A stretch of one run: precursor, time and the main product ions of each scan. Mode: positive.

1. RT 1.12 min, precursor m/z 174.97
strong (>30%): 98.00 107.00 108.49 116.00 117.50 137.00 146.01
medium (5-30%): 90.49 99.49 108.00 108.99 109.49 116.51 125.01 139.99 147.01 156.96 174.97

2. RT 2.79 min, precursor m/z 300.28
strong (>30%): 300.28
medium (5-30%): 99.37 103.13 140.14 171.12 171.63 188.15 189.00 190.93 209.15 237.89 238.09 263.49 263.73 276.20 287.93 300.20 300.62

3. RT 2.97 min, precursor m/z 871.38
strong (>30%): 466.15 468.16
medium (5-30%): 145.10 335.05 337.07 353.08 367.08 368.08 369.08 371.10 385.09 386.09 391.15 450.14 452.15 467.15 469.15 470.16

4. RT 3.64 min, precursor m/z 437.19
strong (>30%): 437.19
medium (5-30%): 123.42 128.97 176.06 229.11 259.96 263.10 267.16 274.56 315.86 327.41 356.90 369.07 378.88 384.48 399.05 416.19 418.19

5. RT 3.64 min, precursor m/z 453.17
strong (>30%): 453.17
medium (5-30%): 175.11 183.07 184.03 200.13 276.90 293.83 294.89 309.09 343.05 345.89 352.91 363.05 401.61 413.27 435.24 438.93 450.22

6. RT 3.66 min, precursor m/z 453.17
strong (>30%): 453.17
medium (5-30%): 89.92 453.11
weak (<5%): 51.97 131.76 137.71 140.06 177.02 200.65 204.10 208.08 208.14 285.28 326.92 347.87 400.02 400.11 449.55

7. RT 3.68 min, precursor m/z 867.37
strong (>30%): 453.17
medium (5-30%): 437.19 454.17 455.16
weak (<5%): 438.19 456.17 649.11

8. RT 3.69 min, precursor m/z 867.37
strong (>30%): 453.17
medium (5-30%): 454.17 455.17 456.17
weak (<5%): 133.70 437.20

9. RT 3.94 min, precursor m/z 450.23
strong (>30%): 157.10 199.06 208.08 234.06 264.13 316.13 341.15 350.15 368.16 374.99 378.52 388.89 402.21 411.07 416.23 418.20 432.87 448.15

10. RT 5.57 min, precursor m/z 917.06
strong (>30%): 433.05 434.05 435.05 469.03 471.03 472.03
medium (5-30%): 187.06 436.07 437.04 438.13 470.03 473.03 725.22 732.66 734.97 760.92 850.72 916.99

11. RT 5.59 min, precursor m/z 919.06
strong (>30%): 154.12 206.51 215.31 433.05 434.05 435.05 437.04 448.20 469.03 470.02 471.03 473.01 635.98 677.98 770.53 777.19 789.97 819.66

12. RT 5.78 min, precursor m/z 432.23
strong (>30%): 432.23
medium (5-30%): 101.10 136.93 221.78 226.95 232.04 280.91 288.93 336.94 357.40 366.14 368.88 372.40 375.11 392.73 400.53 426.84 430.28

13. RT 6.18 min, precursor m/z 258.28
strong (>30%): 258.28
medium (5-30%): 78.83 82.42 146.96 158.93 168.05 172.92 188.99 192.94 201.89 203.00 215.02 218.94 224.86 240.26 252.45 256.27 256.30

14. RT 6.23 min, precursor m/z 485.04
strong (>30%): 447.07 448.07 449.07 483.04 485.04
medium (5-30%): 143.02 144.03 179.00 188.05 202.06 219.10 241.08 353.13 397.07 421.91 450.07 451.06 454.26

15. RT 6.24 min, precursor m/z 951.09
strong (>30%): 447.07 449.07 485.04 486.05 487.04
medium (5-30%): 448.07 450.07 451.06 452.07 483.05 484.05 488.04 489.04

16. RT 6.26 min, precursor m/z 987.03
strong (>30%): 487.01 489.00 491.00
medium (5-30%): 353.13 389.11 391.11 401.03 415.06 416.06 417.05 418.05 425.08 427.08 488.01 490.01 492.01 524.99 987.05

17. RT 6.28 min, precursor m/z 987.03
strong (>30%): 487.01 489.01 491.00
medium (5-30%): 389.11 390.11 391.11 400.03 401.04 415.05 417.05 418.06 425.08 427.08 488.01 490.01 522.98 524.99 526.98

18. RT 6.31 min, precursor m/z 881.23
strong (>30%): 419.18 447.07 449.06 483.04 485.04 487.03
medium (5-30%): 64.83 246.94 389.11 448.07 449.13 450.07 453.06 484.05 484.70 486.04 488.05 560.69

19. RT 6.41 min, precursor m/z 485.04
strong (>30%): 447.07 449.06 485.04
medium (5-30%): 111.47 179.00 188.05 320.90 392.48 425.08 448.07 450.07 451.06 452.06 483.04
weak (<5%): 162.03 249.93 397.07 475.16

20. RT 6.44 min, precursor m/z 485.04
strong (>30%): 447.07 448.07 449.06 483.05 485.04
medium (5-30%): 150.04 179.00 188.05 189.05 238.06 389.11 399.89 427.09 450.06 451.06 454.30 461.78 483.30

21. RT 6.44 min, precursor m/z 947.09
strong (>30%): 447.07 449.07 483.04 485.04
medium (5-30%): 391.13 425.08 448.07 450.07 451.06 452.07 462.57 483.13 484.04 486.05 487.04 488.04 489.03 944.00

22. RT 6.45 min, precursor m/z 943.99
strong (>30%): 447.06 449.07 483.04 485.04 487.03
medium (5-30%): 186.67 389.12 448.07 450.06 450.96 451.06 452.06 453.34 478.24 483.78 484.05 486.04 943.99

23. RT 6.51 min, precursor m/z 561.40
strong (>30%): 561.39
medium (5-30%): 206.96 214.01 240.91 254.09 261.07 270.30 371.84 399.29 412.87 423.62 442.98 446.85 449.06 458.28 483.04 487.00 526.97

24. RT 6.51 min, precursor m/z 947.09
strong (>30%): 447.07 449.06 483.04 485.04
medium (5-30%): 219.09 236.91 266.74 360.90 383.58 448.07 450.07 451.06 452.06 484.05 486.04 487.03 488.04 873.43

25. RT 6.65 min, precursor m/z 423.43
strong (>30%): 423.43
medium (5-30%): 79.73 140.15 166.07 224.12 253.90 288.92 294.37 309.93 311.89 317.99 330.89 341.15 345.25 348.82 358.88 385.18 421.23

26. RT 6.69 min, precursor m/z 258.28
strong (>30%): 258.28
medium (5-30%): 69.35 101.95 108.09 118.41 121.10 145.60 176.11 184.02 188.03 196.97 213.44 223.08 234.93 235.21 248.10 256.19 256.26

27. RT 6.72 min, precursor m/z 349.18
strong (>30%): 349.18
medium (5-30%): 71.62 88.78 135.00 162.14 179.70 198.93 201.51 270.32 270.91 271.93 306.98 321.13 323.11 349.03

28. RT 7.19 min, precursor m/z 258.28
strong (>30%): 258.28
medium (5-30%): 67.74 111.08 114.92 140.07 154.54 178.95 184.09 185.17 212.94 225.07 229.50 234.96 240.26 254.11 256.26 258.21 258.62

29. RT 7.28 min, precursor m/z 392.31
strong (>30%): 221.17 250.18 392.31
medium (5-30%): 137.08 147.84 164.12 166.08 178.12 220.17 222.18 236.16 238.18 251.17 276.19 290.20 374.30 374.84 375.30

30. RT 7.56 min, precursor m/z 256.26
strong (>30%): 256.26
weak (<5%): 68.83 72.68 125.07 138.44 142.90 162.95 166.03 184.30 189.17 195.91 201.93 207.19 208.78 218.94 232.93 250.28 256.10

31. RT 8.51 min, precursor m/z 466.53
strong (>30%): 466.53
medium (5-30%): 97.11 122.06 128.95 143.02 215.25 258.03 258.90 263.87 300.11 351.84 353.26 373.12 383.99 400.98 463.30 464.45 466.79

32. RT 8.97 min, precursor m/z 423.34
strong (>30%): 423.34
medium (5-30%): 95.09 186.50 194.93 198.97 220.16 277.13 288.92
weak (<5%): 216.92 226.96 289.92 302.79 331.21 362.88 373.25 385.25 402.86 421.22

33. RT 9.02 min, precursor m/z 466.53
strong (>30%): 466.54
weak (<5%): 122.56 136.07 142.97 149.06 203.97 240.26 242.29 327.58 351.86 354.03 396.23 408.77 411.42 427.30 432.41 463.34 466.82

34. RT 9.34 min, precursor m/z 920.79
strong (>30%): 288.92 290.94 304.90 396.10 492.80 515.95 585.81 602.38 612.89 669.00 695.29 710.70 716.49 790.00 818.16 849.17 915.80 916.51

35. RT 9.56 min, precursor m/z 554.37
strong (>30%): 554.37
medium (5-30%): 130.86 133.08 158.96 166.09 178.09 341.35 352.89 404.91 420.90 528.99 543.39 543.88 551.40 551.64 554.26 554.43 554.60

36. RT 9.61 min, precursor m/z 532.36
strong (>30%): 532.36
medium (5-30%): 158.96 177.11 187.16 194.93 226.95 254.15 389.50 398.91 406.81 480.19 521.87 522.40 529.40 529.88 529.91 530.37 532.04

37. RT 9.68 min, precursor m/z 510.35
strong (>30%): 510.34
medium (5-30%): 76.44 185.89 226.95 241.01 256.91 268.02 309.20 354.19 363.79 373.22 422.78 499.36 502.01 507.51 508.54 510.56 510.71

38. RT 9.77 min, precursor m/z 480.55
strong (>30%): 480.55
medium (5-30%): 118.56 169.16 223.97 228.23 256.26 270.31 292.26 302.86 308.14 387.27 388.83 394.83 445.78 457.64 458.75 477.36 478.40

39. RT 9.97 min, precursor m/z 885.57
strong (>30%): 495.30
medium (5-30%): 226.95 238.91 341.14 410.47 411.31 411.47 413.26 414.27 415.79 453.40 495.43 496.30 497.30 498.90 551.60 821.61 885.57

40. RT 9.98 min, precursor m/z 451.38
strong (>30%): 451.38
medium (5-30%): 225.30 268.84 303.30 338.46 351.51 356.79 406.23 413.27 414.28 425.23 430.28
weak (<5%): 243.94 295.96 335.86 338.35 368.17 448.54

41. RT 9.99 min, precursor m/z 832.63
strong (>30%): 495.30 496.30
medium (5-30%): 226.95 294.88 307.80 320.86 360.18 425.87 430.91 441.31 488.94 494.53 495.38 497.31 514.33 684.80 822.79 832.46

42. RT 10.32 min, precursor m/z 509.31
strong (>30%): 509.31
medium (5-30%): 133.09 203.93 301.93 425.80 439.16 506.53
weak (<5%): 190.90 226.96 284.30 306.88 308.82 376.95 415.79 420.79 431.18 449.80 506.35

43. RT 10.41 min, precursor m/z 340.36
strong (>30%): 340.35
medium (5-30%): 72.67 123.11 135.00 138.07 184.17 184.89 191.04 193.73 216.92 221.25 267.28 323.33 338.34 340.16
weak (<5%): 340.24

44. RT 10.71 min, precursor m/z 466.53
strong (>30%): 466.54
medium (5-30%): 214.26 226.95 242.28 243.97 259.49 270.26 335.20 356.83 399.21 402.10 433.79 437.84 464.32 464.52 466.28 466.31 466.83

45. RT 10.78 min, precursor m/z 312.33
strong (>30%): 312.33
medium (5-30%): 106.95 129.31 158.96 164.92 175.96 228.12 235.12 244.08 244.84 271.13 272.44 283.37 284.13 309.14 310.24 310.32 312.26

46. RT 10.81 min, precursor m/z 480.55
strong (>30%): 480.55
medium (5-30%): 256.25 478.23
weak (<5%): 158.96 216.11 242.28 242.85 263.12 270.31 278.29 282.34 346.04 360.84 398.23 414.27 424.18 444.07 480.79

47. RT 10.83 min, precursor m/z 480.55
strong (>30%): 480.55
weak (<5%): 97.68 107.97 226.97 234.69 242.28 242.92 256.30 371.15 381.30 405.46 442.31 465.44 475.89 477.30 478.23 480.33 480.64

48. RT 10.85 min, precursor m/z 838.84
strong (>30%): 226.95 430.92 566.89 702.87
medium (5-30%): 158.97 218.59 360.34 362.93 424.89 498.90 518.87 532.74 634.86 703.89 704.87 728.75 770.87 790.76

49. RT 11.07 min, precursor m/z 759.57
strong (>30%): 759.57
medium (5-30%): 158.97 184.89 226.95 242.93 284.81 320.87 352.82 488.77 535.31 536.32 647.45 648.44
weak (<5%): 505.22 537.34 556.85 564.83 566.88

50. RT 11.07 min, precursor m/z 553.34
strong (>30%): 497.28 498.28
medium (5-30%): 135.05 184.89 216.93 238.08 420.90 441.21 442.23 495.90 499.29 500.29 508.55 550.41 550.63 551.35 551.63 553.39

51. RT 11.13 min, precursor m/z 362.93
strong (>30%): 158.96 226.95
medium (5-30%): 67.38 108.49 123.09 134.27 149.02 151.25 184.88 207.09 228.98 277.42 345.21 360.24 361.15 361.20 361.23 363.24

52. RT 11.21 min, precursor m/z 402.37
strong (>30%): 150.09 402.37
medium (5-30%): 51.32 67.92 120.11 132.08 150.12 151.09 284.27 307.72 399.31 402.43
weak (<5%): 194.61 247.45 264.74 337.25 381.01 399.27

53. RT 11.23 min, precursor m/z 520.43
strong (>30%): 270.24 298.27 520.43
medium (5-30%): 184.89 226.21 254.25 271.24 299.28 320.87 326.31 517.35 520.56
weak (<5%): 171.70 253.88 255.25 518.30 518.40 518.56

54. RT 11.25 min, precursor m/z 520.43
strong (>30%): 270.24 520.43
medium (5-30%): 242.22 270.32 271.25 298.27 299.29 326.30 393.46 518.40 518.82 518.85 520.58
weak (<5%): 254.29 515.35 517.37 518.33 518.56

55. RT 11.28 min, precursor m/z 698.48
strong (>30%): 226.95 362.93 430.92 698.48
medium (5-30%): 158.96 293.12 311.30 312.30 332.97 530.98 564.86 566.89 634.86 634.90 654.28 696.02 696.64 696.66

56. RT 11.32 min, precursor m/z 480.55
strong (>30%): 480.55
medium (5-30%): 232.06 242.29 246.25 256.26 256.30 337.16 343.88 381.20 381.32 412.98 441.29 447.08 460.52 475.82 478.26 478.51 480.44

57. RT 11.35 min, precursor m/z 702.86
strong (>30%): 158.96 226.95 362.92 430.92 498.91 698.99 699.49
medium (5-30%): 89.18 226.99 227.96 260.73 431.91 494.57 499.91 548.86 566.89 634.87 669.98

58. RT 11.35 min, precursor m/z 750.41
strong (>30%): 709.38 710.38 711.38
medium (5-30%): 153.13 158.97 200.96 225.37 226.95 267.16 287.71 362.93 363.93 494.55 538.88 712.38 746.85 747.55 747.84

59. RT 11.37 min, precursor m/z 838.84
strong (>30%): 226.95 430.91 702.87
medium (5-30%): 107.98 143.11 152.04 158.96 228.96 277.17 353.09 362.93 498.90 566.89 634.88 643.11 770.87 775.64 838.62

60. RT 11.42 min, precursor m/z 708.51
strong (>30%): 495.27 663.45 664.46 708.51
medium (5-30%): 226.95 327.09 439.20 494.57 496.27 496.32 498.90 551.33 552.33 607.39 608.40 665.47 705.49 705.81

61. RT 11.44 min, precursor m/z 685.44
strong (>30%): 685.44

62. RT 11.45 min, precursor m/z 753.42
strong (>30%): 685.44 686.44
medium (5-30%): 135.05 226.95 310.92 362.92 424.44 495.34 669.47 686.57 687.44 688.46 709.38 710.38 711.38 712.37 713.38 753.42

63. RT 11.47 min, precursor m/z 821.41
strong (>30%): 685.44
medium (5-30%): 156.14 158.96 161.11 163.12 226.95 240.16 268.97 284.85 289.10 299.16 430.91 453.90 644.80 686.44 688.44 773.79 821.35

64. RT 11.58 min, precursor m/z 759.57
strong (>30%): 759.57
medium (5-30%): 226.95 517.31 535.32 647.45 648.45
weak (<5%): 68.84 101.08 158.96 216.92 284.80 463.20 624.83 663.45 664.46 744.01 756.58 757.44

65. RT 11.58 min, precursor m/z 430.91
strong (>30%): 226.95
medium (5-30%): 73.60 90.00 106.86 110.05 112.17 139.49 158.96 227.24 228.96 243.04 260.87 343.08 369.95 386.40 428.31 429.31 429.38

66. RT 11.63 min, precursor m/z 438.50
strong (>30%): 438.50
medium (5-30%): 176.12 216.92 301.18 304.98 358.15 438.77
weak (<5%): 165.02 219.54 226.94 301.21 371.15 394.39 404.58 436.30 438.42 438.61

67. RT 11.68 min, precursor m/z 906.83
strong (>30%): 226.95 634.89
medium (5-30%): 156.99 293.97 294.95 295.11 358.22 362.93 396.32 431.93 566.88 566.92 592.27 688.58 702.87 739.58 770.85 773.83

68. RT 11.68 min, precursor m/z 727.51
strong (>30%): 685.44 686.44
medium (5-30%): 687.44 727.51
weak (<5%): 688.45

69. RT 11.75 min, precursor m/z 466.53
strong (>30%): 466.54
medium (5-30%): 464.52
weak (<5%): 72.22 158.97 226.95 231.09 242.29 243.29 262.88 265.96 342.20 352.81 363.92 396.60 398.23 464.37 466.23 466.46

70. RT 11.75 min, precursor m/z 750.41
strong (>30%): 709.38 710.38 711.38
medium (5-30%): 226.95 694.35 712.38 713.39 747.85 748.84
weak (<5%): 158.96 685.43 686.43 693.35 695.35 709.30 746.84

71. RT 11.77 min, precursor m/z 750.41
strong (>30%): 709.38 710.38 711.38
medium (5-30%): 712.38
weak (<5%): 693.35 713.38

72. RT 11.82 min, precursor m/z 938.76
strong (>30%): 226.95 659.27
medium (5-30%): 107.97 132.92 158.97 294.94 362.92 430.91 498.90 537.23 573.25 634.88 659.35 702.86 770.86 839.42 906.84 936.89

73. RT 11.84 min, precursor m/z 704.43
strong (>30%): 226.95 345.16 430.91 704.43
medium (5-30%): 158.96 289.10 294.94 346.16 361.14 362.93 401.22 417.20 431.92 432.91 495.27 498.90 566.89 663.45

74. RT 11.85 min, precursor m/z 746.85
strong (>30%): 709.38
medium (5-30%): 710.39 711.38
weak (<5%): 693.35

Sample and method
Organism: Cyanobacteria
Acquired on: maXis
Preparation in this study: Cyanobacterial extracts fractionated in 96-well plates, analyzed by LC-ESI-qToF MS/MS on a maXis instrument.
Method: LC-ESI-qToF MS/MS, maXis
Title: Cyanobacteria
Accession: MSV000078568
